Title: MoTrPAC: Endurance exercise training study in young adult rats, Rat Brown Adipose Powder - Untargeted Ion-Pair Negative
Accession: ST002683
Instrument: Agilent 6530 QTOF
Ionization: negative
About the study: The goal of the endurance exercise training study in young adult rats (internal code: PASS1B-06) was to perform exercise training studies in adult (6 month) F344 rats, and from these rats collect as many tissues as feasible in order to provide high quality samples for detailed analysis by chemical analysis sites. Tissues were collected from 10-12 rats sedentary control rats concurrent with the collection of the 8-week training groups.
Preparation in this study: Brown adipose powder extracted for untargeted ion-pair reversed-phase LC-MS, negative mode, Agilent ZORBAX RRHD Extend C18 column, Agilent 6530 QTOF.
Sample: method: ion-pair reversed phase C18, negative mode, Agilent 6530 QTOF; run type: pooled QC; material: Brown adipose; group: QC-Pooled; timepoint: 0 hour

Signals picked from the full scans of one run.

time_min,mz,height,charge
5.73,276.067,5.7e3,-
5.73,536.080,4.4e3,-
5.73,553.141,4.1e3,-
5.75,299.006,3.0e3,-
5.76,251.974,3.8e3,-
5.76,171.945,2.2e3,-
5.78,130.946,1.1e4,-
5.78,119.036,4.2e3,-
5.78,100.935,3.7e3,-
5.78,115.921,2.6e3,-
5.78,236.972,2.6e3,-
5.78,232.977,2.3e3,-
5.78,211.960,2.1e3,-
5.80,453.087,2.7e3,-
5.80,131.945,2.7e3,-
5.83,102.977,9.6e3,-
5.83,327.047,3.2e3,-
5.83,362.292,2.6e3,-
5.85,491.095,9.4e3,-
5.85,448.114,5.6e3,-
5.85,316.034,5.2e3,-
5.85,591.178,2.7e3,-
5.86,134.895,9.6e3,-
5.86,298.024,8.6e3,-
5.86,332.075,5.0e3,-
5.86,302.057,4.9e3,-
5.86,328.036,3.9e3,-
5.86,483.033,2.9e3,-
5.86,308.100,2.4e3,-
5.88,296.008,9.9e3,-
5.88,179.997,3.8e3,-
5.88,240.020,3.3e3,-
5.88,196.895,3.1e3,-
5.88,343.020,3.1e3,-
5.88,163.026,3.1e3,-
5.88,124.008,2.9e3,-
5.90,582.068,4.9e3,1
5.90,618.162,3.9e3,-
5.90,541.789,3.2e3,-
5.90,836.098,2.7e3,-
5.90,716.138,2.5e3,-
5.90,857.701,2.4e3,-
5.90,443.813,2.3e3,-
5.91,544.797,5.2e3,-
5.91,639.766,4.4e3,-
5.93,642.774,3.2e3,-
5.93,680.045,3.1e3,-
5.93,319.827,3.0e3,-
5.93,316.828,2.6e3,-
5.93,608.837,2.4e3,-
5.95,488.878,8.9e3,-
5.95,446.820,7.4e3,-
5.95,510.859,6.3e3,-
5.95,586.855,3.8e3,-
5.95,826.772,3.1e3,-
5.95,448.816,2.7e3,-
5.95,546.794,2.5e3,-
5.95,940.713,2.4e3,-
5.96,842.737,1.1e4,-
5.96,428.848,9.2e3,-
5.96,728.795,7.9e3,-
5.96,762.732,6.3e3,-
5.96,860.709,5.0e3,-
5.96,980.668,3.8e3,-
5.96,420.804,3.6e3,-
5.96,764.731,3.1e3,-
5.96,946.729,2.8e3,-
5.96,974.651,2.6e3,-
5.96,1037.931,2.3e3,-
5.96,862.705,2.2e3,-
5.96,418.802,2.1e3,-
5.98,434.865,9.5e3,-
5.98,646.784,7.7e3,-
5.98,198.918,5.6e3,-
5.98,750.777,5.0e3,-
5.98,864.719,4.7e3,-
5.98,336.887,4.5e3,-
5.98,322.827,4.3e3,-
5.98,848.753,4.1e3,-
5.98,882.691,4.1e3,-
5.98,962.697,3.6e3,-
5.98,664.756,3.4e3,-
5.98,800.004,3.4e3,-
5.98,956.679,3.1e3,-
5.98,766.743,3.1e3,-
5.98,320.826,3.0e3,-
5.98,1017.967,3.0e3,-
5.98,884.686,2.6e3,-
5.98,566.779,2.4e3,-
5.98,330.873,2.4e3,-
5.98,858.701,2.2e3,-
5.98,300.039,2.2e3,-
5.98,1094.612,2.1e3,-
6.00,314.055,6.2e3,1
6.00,652.800,5.9e3,-
6.00,272.089,3.9e3,-
6.00,237.055,3.7e3,-
6.00,611.145,3.5e3,-
6.00,548.809,3.2e3,-
6.00,648.077,2.1e3,-
6.01,388.065,5.2e3,-
6.01,290.089,4.5e3,-
6.01,477.971,3.5e3,-
6.01,548.807,3.3e3,-
6.01,256.050,3.2e3,-
6.01,379.994,2.8e3,-
6.03,956.974,2.7e3,-
6.05,132.901,8.9e3,-
6.05,456.011,8.6e3,1
6.05,137.892,6.9e3,-
6.05,99.926,5.2e3,-
6.05,554.822,2.3e3,-
6.05,138.892,2.3e3,-
6.06,957.970,3.6e3,-
6.06,270.797,2.2e3,-
6.08,401.946,7.5e3,1
6.08,72.944,6.6e3,-
6.11,212.024,7.1e3,-
6.11,393.064,4.8e3,-
6.11,553.139,2.9e3,-
6.11,415.047,2.2e3,-
6.13,70.947,1.0e4,-
6.15,400.950,3.5e3,-
6.15,153.869,3.3e3,-
6.16,436.944,2.9e3,1
6.16,403.944,2.2e3,-
6.20,155.866,2.8e3,-
6.23,955.972,1.1e4,-
6.23,476.959,3.6e3,-
6.23,438.941,2.5e3,-
6.25,758.970,2.9e3,-
6.26,96.970,5.2e3,-
6.26,779.082,2.6e3,-
6.28,217.003,6.1e3,-
6.28,525.072,4.7e3,-
6.30,356.999,6.5e3,-
6.30,378.982,5.1e3,1
6.30,316.982,5.0e3,-
6.30,387.108,4.4e3,-
6.30,921.023,3.0e3,1
6.30,59.015,2.8e3,-
6.30,116.928,2.5e3,-
6.30,660.993,2.5e3,-
6.30,299.006,2.2e3,-
6.30,1083.075,2.1e3,1
6.31,639.011,7.5e3,1
6.31,341.025,6.0e3,-
6.31,434.014,5.1e3,-
6.31,305.012,5.0e3,-
6.31,823.046,2.8e3,-
6.31,79.958,2.4e3,-
6.33,264.015,3.0e3,-
6.33,1073.004,2.4e3,-
6.33,251.927,2.3e3,-
6.35,307.035,6.7e3,-
6.35,477.033,3.2e3,1
6.35,326.998,2.5e3,-
6.36,694.045,4.9e3,1
6.36,1061.093,4.8e3,1
6.36,383.006,2.7e3,-
6.36,817.030,2.6e3,1
6.38,358.948,6.2e3,1
6.40,1010.027,6.0e3,1
6.40,311.038,4.2e3,-
6.40,442.042,2.5e3,-
6.40,686.044,2.3e3,-
6.41,227.962,2.6e3,-
6.43,133.053,6.5e3,-
6.43,410.048,5.4e3,-
6.43,182.013,2.6e3,-
6.45,346.047,7.4e3,1
6.45,419.050,3.9e3,-
6.45,458.060,3.7e3,-
6.45,385.057,3.3e3,-
6.45,313.052,3.0e3,-
6.45,406.318,2.5e3,-
6.46,201.038,7.7e3,1
6.46,256.059,7.0e3,-
6.46,279.060,6.7e3,-
6.46,273.987,4.8e3,-
6.46,277.024,4.4e3,-
6.46,352.063,4.1e3,1
6.46,391.073,3.4e3,-
6.46,144.031,3.4e3,-
6.46,346.990,3.1e3,-
6.46,497.068,3.1e3,-
6.46,210.038,2.9e3,-
6.46,428.052,2.9e3,-
6.46,389.038,2.9e3,-
6.46,247.995,2.3e3,-
6.46,275.983,2.3e3,-
6.46,386.002,2.1e3,-
6.46,381.109,2.1e3,-
6.48,316.037,4.2e3,-
6.48,359.027,3.8e3,-
6.48,286.026,2.9e3,-
6.48,155.002,2.5e3,-
6.50,387.081,9.6e3,1
6.50,287.052,3.9e3,-
6.50,171.028,3.4e3,-
